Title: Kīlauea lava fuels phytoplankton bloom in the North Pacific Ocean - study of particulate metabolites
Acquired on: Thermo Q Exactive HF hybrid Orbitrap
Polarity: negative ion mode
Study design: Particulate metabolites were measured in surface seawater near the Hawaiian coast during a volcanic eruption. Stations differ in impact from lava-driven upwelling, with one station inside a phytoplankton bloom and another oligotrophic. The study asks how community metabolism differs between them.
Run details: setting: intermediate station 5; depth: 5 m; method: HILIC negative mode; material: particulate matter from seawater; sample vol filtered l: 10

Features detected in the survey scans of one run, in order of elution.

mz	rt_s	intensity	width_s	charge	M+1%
227.7026	1025	1.4e5	34	-	-
228.0699	1025	8.9e4	29	-	-
172.9573	1025	6.2e4	12	-	-
60.9741	1026	1.1e5	31	-	-
222.9300	1027	8.4e4	5	-	-
60.9474	1028	1.9e5	74	-	-
63.9995	1028	8.7e4	7	-	-
117.9276	1028	6.3e4	7	-	-
117.0183	1028	5.4e4	6	-	-
133.9841	1029	3.3e5	62	-	-
212.8342	1029	5.9e4	6	-	-
61.0100	1030	1.3e5	31	-	-
132.8669	1030	8.7e4	27	-	-
89.0232	1030	8.7e4	45	-	-
87.0075	1030	8.4e4	13	-	-
103.9884	1031	9.2e4	25	-	-
109.0395	1033	2.2e5	4	-	-
61.0083	1033	1.0e5	37	-	-
109.9410	1034	9.7e4	14	-	-
145.0510	1035	2.3e5	5	-	-
132.0557	1035	2.0e5	7	-	-
82.0286	1035	1.9e5	8	-	-
91.0290	1035	1.9e5	6	-	-
120.0557	1035	1.1e5	5	-	-
254.9185	1035	6.8e4	14	-	-
211.2816	1035	6.0e4	9	-	-
164.9386	1036	8.5e4	10	-	-
61.0360	1038	1.5e5	9	-	-
140.9646	1038	8.7e4	62	-	-
107.9331	1038	5.5e4	7	-	-
156.9956	1039	6.0e4	10	-	-
112.9845	1040	5.0e4	6	-	-
61.0270	1041	2.0e5	25	-	-
60.9669	1041	1.2e5	45	-	-
209.0087	1042	2.7e5	9	-	-
136.8907	1042	2.5e5	14	-	-
61.0167	1042	1.5e5	11	-	-
195.9053	1043	2.3e5	15	-	-
165.0186	1043	1.8e5	11	-	-
118.9258	1044	2.1e5	14	-	-
316.8906	1044	1.2e5	13	-	-
155.9996	1044	8.9e4	25	-	-
135.8939	1044	8.4e4	12	-	-
213.0736	1045	2.4e5	15	-	-
163.0618	1045	1.0e5	17	-	-
216.8967	1045	6.2e4	9	-	-
60.9567	1046	2.2e5	21	-	-
272.8835	1046	1.0e5	7	-	-
120.0557	1046	1.0e5	7	-	-
143.9147	1047	1.7e5	16	-	-
216.8534	1048	1.1e5	9	-	-
253.9219	1048	4.8e4	10	-	-
252.9211	1049	1.5e5	57	-	-
61.0104	1049	1.4e5	5	-	-
284.2680	1049	6.8e4	4	-	-
60.9683	1050	8.2e4	7	-	-
268.8989	1052	1.4e5	22	-	-
61.0050	1053	1.0e5	7	-	-
129.0546	1053	7.2e4	5	-	-
118.9409	1054	9.0e4	8	-	-
134.9596	1054	7.8e4	28	-	-
138.0187	1055	1.1e5	28	-	-
97.9583	1055	9.7e4	31	-	-
60.9753	1056	1.1e5	39	-	-
60.9741	1056	1.1e5	35	-	-
60.9770	1057	9.4e4	8	-	-
157.0116	1057	7.0e4	7	-	-
158.0075	1058	3.1e5	49	-	-
143.1069	1058	2.0e5	250	-	-
79.9561	1058	8.4e4	17	-	-
61.0094	1059	1.1e5	17	-	-
212.8726	1059	7.2e4	5	-	-
210.0592	1060	2.3e5	22	-	-
133.0173	1060	6.7e4	17	-	-
60.8694	1061	2.9e5	6	-	-
61.0073	1061	1.1e5	33	-	-
214.8324	1061	6.5e4	12	-	-
61.0270	1062	1.8e5	13	-	-
264.9431	1062	7.5e4	5	-	-
156.9958	1062	8.0e4	6	-	-
85.0283	1062	6.6e4	9	-	-
60.8694	1065	2.9e5	6	-	-
155.9996	1065	9.4e4	6	-	-
214.0805	1066	2.5e5	57	-	-
131.0354	1066	2.4e5	6	-	-
118.0401	1066	2.0e5	4	-	-
121.0509	1066	1.8e5	8	-	-
91.0290	1066	1.8e5	7	-	-
120.0556	1066	1.7e5	9	-	-
130.0401	1066	1.5e5	7	-	-
105.0447	1066	1.5e5	6	-	-
134.0350	1066	1.2e5	14	-	-
186.0780	1066	1.2e5	6	-	-
122.0349	1066	1.1e5	8	-	-
256.2363	1066	7.2e4	14	-	-
89.0232	1066	6.7e4	7	-	-
132.0557	1067	2.5e5	6	-	-
65.0132	1067	1.6e5	6	-	-
148.0508	1067	1.5e5	9	-	-
145.0511	1067	1.4e5	6	-	-
